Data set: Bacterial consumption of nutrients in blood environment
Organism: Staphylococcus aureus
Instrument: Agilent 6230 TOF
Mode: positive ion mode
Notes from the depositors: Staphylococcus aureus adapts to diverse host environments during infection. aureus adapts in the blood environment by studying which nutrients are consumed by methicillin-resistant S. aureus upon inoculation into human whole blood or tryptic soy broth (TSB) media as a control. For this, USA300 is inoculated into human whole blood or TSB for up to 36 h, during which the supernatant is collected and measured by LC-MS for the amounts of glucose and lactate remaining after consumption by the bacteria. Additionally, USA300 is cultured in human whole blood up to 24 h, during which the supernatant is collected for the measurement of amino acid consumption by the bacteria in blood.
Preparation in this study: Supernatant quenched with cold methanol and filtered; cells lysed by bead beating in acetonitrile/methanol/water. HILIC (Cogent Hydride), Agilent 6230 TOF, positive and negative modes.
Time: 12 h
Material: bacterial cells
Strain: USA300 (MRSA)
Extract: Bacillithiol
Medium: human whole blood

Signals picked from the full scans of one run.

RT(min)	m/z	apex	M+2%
9.22	200.075	8.5e5	8
9.24	415.285	6.2e4	-
9.25	106.946	9.9e4	-
9.29	182.064	2.1e5	-
9.29	144.107	9.0e4	-
9.37	491.309	2.1e5	-
9.37	533.291	5.3e4	-
9.39	943.635	7.7e4	23
9.40	254.169	7.2e4	-
9.42	160.140	1.2e6	-
9.44	98.999	1.9e5	-
9.45	99.006	2.0e5	-
9.45	273.084	1.0e5	-
9.47	97.008	2.5e6	-
9.47	80.995	9.9e4	-
9.49	79.986	3.8e6	8
9.49	97.001	2.6e6	-
9.49	273.074	9.8e4	10
9.49	254.160	7.1e4	-
9.49	190.909	5.6e4	-
9.57	146.114	1.7e6	1
9.57	98.004	9.1e4	-
9.57	184.071	7.6e4	-
9.59	146.124	1.7e6	1
9.59	184.081	8.3e4	9
9.60	79.993	3.7e6	-
9.60	98.011	9.2e4	-
9.62	121.045	5.3e5	-
9.65	155.044	1.6e5	-
9.69	155.052	1.6e5	-
9.70	138.028	5.0e5	-
9.70	101.067	1.8e5	-
9.70	147.974	6.9e4	-
9.75	121.011	3.3e5	-
9.79	267.119	5.3e4	-
9.80	267.110	5.6e4	20
9.82	229.163	4.7e5	2
9.84	229.153	5.0e5	-
9.84	106.946	1.2e5	-
9.89	399.121	1.5e5	-
10.15	104.110	1.7e7	-
10.30	207.213	5.4e4	-
10.32	279.118	5.9e4	-
10.42	241.161	6.9e5	-
10.52	273.082	7.9e4	8
10.60	427.101	7.2e4	14
10.60	214.056	6.4e4	-
10.62	235.124	1.2e6	1
10.62	162.114	6.8e4	-
10.65	307.091	2.1e6	-
10.65	613.165	1.5e6	15
10.70	651.119	1.8e5	21
10.75	635.145	1.6e5	15
10.75	226.160	1.1e5	-
10.82	149.131	9.1e4	-
10.94	122.927	6.9e4	-
11.09	207.212	5.6e5	-
11.09	243.190	2.0e5	32
11.09	321.206	5.8e4	-
11.10	104.110	2.5e7	1
11.10	60.081	2.7e5	-
11.10	58.067	7.0e4	-
11.19	152.121	6.2e4	-
11.25	102.128	1.9e5	-
11.27	147.981	6.7e4	-
11.30	115.125	1.2e5	-
11.30	90.092	5.2e4	-
11.32	74.099	6.0e6	-
11.32	132.141	7.1e4	-
11.34	230.192	2.2e5	-
11.34	106.953	1.1e5	-
11.35	94.067	1.4e5	-
11.37	280.104	6.6e4	-
11.39	296.074	2.2e5	9
11.45	131.119	1.0e5	-
11.47	131.164	1.8e5	-
11.47	141.116	1.7e5	-
11.47	132.005	9.0e4	-
11.47	247.170	5.7e4	-
11.47	190.050	5.5e4	-
11.52	130.162	1.6e6	-
11.52	188.122	1.2e5	-
11.52	173.034	5.2e4	-
11.52	375.232	5.0e4	-
11.54	90.979	1.2e5	-
11.57	230.191	3.2e5	-
11.59	83.062	5.7e4	-
11.65	101.074	3.2e5	-
11.72	156.080	1.9e6	1
11.72	178.062	1.6e5	-
11.72	194.037	8.6e4	-
11.72	110.071	8.2e4	-
11.72	216.019	5.4e4	8
11.79	155.055	1.1e5	-
11.80	229.159	1.7e5	-
11.80	194.123	5.4e4	-
11.85	133.099	3.0e6	-
11.85	116.072	3.6e5	-
11.85	94.066	2.4e5	-
11.85	134.107	2.1e5	-
11.85	70.066	1.7e5	-
11.85	115.088	6.2e4	-
11.85	171.057	5.7e4	-
11.90	175.123	5.6e5	-
11.95	207.057	7.0e4	-
11.97	147.116	9.8e6	-
11.97	84.082	5.9e5	-
11.97	149.131	2.4e5	-
11.97	527.257	1.2e5	-
11.97	359.170	9.7e4	-
11.97	191.081	9.3e4	-
11.97	695.341	6.0e4	-
11.99	130.088	5.6e5	-
11.99	185.072	1.8e5	-
11.99	169.096	8.4e4	-
11.99	315.205	7.2e4	-
11.99	129.104	6.9e4	-
12.02	189.139	4.5e5	6
12.02	121.118	6.5e4	-
12.04	170.096	2.4e5	-
12.04	174.127	1.0e5	-
12.04	664.120	5.6e4	-
12.04	197.118	5.1e4	-
12.05	200.180	7.4e4	-
12.05	121.121	6.3e4	-
12.07	161.132	6.9e4	-
12.07	383.154	5.6e4	-
12.09	203.155	3.6e5	-
12.09	134.119	5.2e4	-
12.12	131.116	6.2e4	-
12.12	160.087	5.0e4	-
12.14	173.080	5.8e4	-
12.15	89.509	8.6e4	-
12.15	412.718	5.3e4	-
12.17	102.555	6.9e5	-
12.17	90.549	5.3e5	-
12.17	94.047	2.5e5	-
12.17	111.563	2.4e5	-
12.17	103.056	1.9e5	-
12.17	110.022	1.6e5	-
12.17	91.049	1.5e5	-
12.17	75.531	1.4e5	-
12.17	73.534	1.3e5	-
12.17	84.038	1.3e5	-
12.17	103.554	1.2e5	-
12.17	82.542	1.0e5	-
12.17	91.548	9.7e4	-
12.17	83.045	8.2e4	-
12.17	83.523	7.4e4	-
12.17	67.023	6.4e4	-
12.17	94.548	6.0e4	-
12.19	185.069	3.8e5	-
12.19	243.112	2.2e5	-
12.19	226.095	1.7e5	-
12.19	112.062	1.7e5	-
12.19	168.054	1.5e5	-
12.19	127.028	1.5e5	-
12.19	231.110	9.0e4	26
12.19	187.075	7.4e4	-
12.19	214.096	7.3e4	-
12.20	70.035	7.0e4	-
12.30	227.093	5.6e4	-
12.30	128.571	5.1e4	-
12.32	245.118	8.6e4	-
12.32	184.551	7.0e4	-
12.32	135.016	5.0e4	-
12.34	315.030	8.3e4	-
12.34	193.059	5.0e4	-
12.35	176.043	5.7e4	-
12.39	192.541	1.0e5	-
12.39	208.045	9.7e4	-
12.39	125.988	8.9e4	-
12.39	313.992	6.6e4	-
12.40	201.048	1.1e6	-
12.40	242.075	9.8e5	-
12.40	143.004	7.9e5	-
12.40	225.059	4.4e5	-
12.40	184.032	4.3e5	-
12.40	84.961	2.2e5	-
12.40	261.106	1.5e5	-
12.40	244.095	1.4e5	-
12.40	122.549	8.8e4	-
12.40	213.057	8.4e4	-
12.40	167.016	8.3e4	-
12.40	71.953	7.8e4	-
12.40	61.013	7.5e4	-
12.40	275.086	6.1e4	-
12.40	272.966	5.8e4	-
12.42	230.075	1.4e5	-
12.42	331.007	1.2e5	-
12.42	172.030	6.2e4	-
12.44	259.091	1.1e6	-
12.45	247.092	1.2e5	13
12.45	83.045	5.7e4	-
12.47	243.104	1.8e5	-
12.47	227.089	5.2e4	-
12.69	223.638	6.0e4	-
12.69	161.131	5.1e4	-
12.74	112.087	5.5e5	-
12.85	123.595	1.3e5	-
12.85	246.185	9.8e4	-
12.87	188.179	3.4e5	-
12.87	103.123	1.7e5	-
12.87	311.025	9.7e4	-
12.87	294.010	5.9e4	-
12.87	252.983	5.8e4	-
12.87	250.987	5.6e4	-
12.89	149.021	1.6e5	-
12.89	195.066	1.5e5	-
12.89	309.029	8.9e4	-
12.90	208.058	6.2e4	-
12.92	292.013	5.9e4	-
12.92	245.120	5.0e4	-
13.00	189.163	5.8e5	-
13.02	179.070	3.9e5	-
13.02	72.081	1.6e5	-
13.02	241.111	5.0e4	-
13.03	117.135	1.1e6	-
13.03	207.067	4.8e5	-
13.03	118.135	8.3e4	-
13.03	233.647	7.0e4	-
13.03	83.052	5.9e4	-
13.05	199.031	6.9e4	-
13.05	221.117	5.2e4	-
13.07	197.106	5.5e4	-
13.07	141.106	5.1e4	-
13.08	403.894	8.7e4	-
13.08	242.646	8.2e4	-
13.08	298.192	7.6e4	-
13.08	404.221	6.3e4	-
13.08	498.950	5.1e4	-
13.10	484.277	1.3e5	7
13.15	146.166	3.9e5	-
13.18	160.182	1.6e5	-
13.20	438.592	2.4e5	-
13.20	414.914	1.5e5	-
13.20	391.234	1.2e5	-
13.20	657.377	7.9e4	-
13.22	357.255	2.4e6	3
13.22	179.131	7.4e5	-
13.22	287.249	2.9e5	-
13.23	106.086	6.4e4	-
13.23	252.168	5.4e4	-
13.27	721.052	6.9e4	-
13.33	133.133	4.4e5	-
13.38	369.255	5.2e5	3
13.38	185.131	1.5e5	-
13.40	203.226	6.6e4	-
13.50	626.337	5.2e4	-
13.52	574.317	2.9e5	-
13.52	574.066	2.3e5	-
13.52	765.081	1.2e5	-
13.52	574.818	9.1e4	-
13.52	583.803	7.7e4	-
13.52	583.553	6.5e4	-
13.65	725.404	5.0e4	-
13.70	461.271	5.8e4	-
13.70	461.019	5.2e4	-
15.65	197.113	8.6e4	-
15.68	122.548	6.7e4	-
15.78	127.033	5.5e4	-
16.53	122.548	6.5e4	-
16.85	195.065	5.2e4	-
17.07	195.063	5.4e4	-
17.10	122.548	6.8e4	-
17.70	106.087	9.2e4	-
17.71	122.548	7.0e4	-
18.13	122.548	7.0e4	-
18.75	122.548	7.2e4	-
18.86	122.548	6.6e4	-
19.41	106.086	9.0e4	-
20.85	269.118	4.9e4	-
21.51	106.088	9.3e4	-
21.56	269.118	5.3e4	-
21.83	269.119	4.9e4	-
22.31	106.088	9.2e4	-
22.33	269.118	5.3e4	-
22.53	269.112	6.8e4	-
23.19	269.118	5.7e4	-
23.51	269.118	5.6e4	-
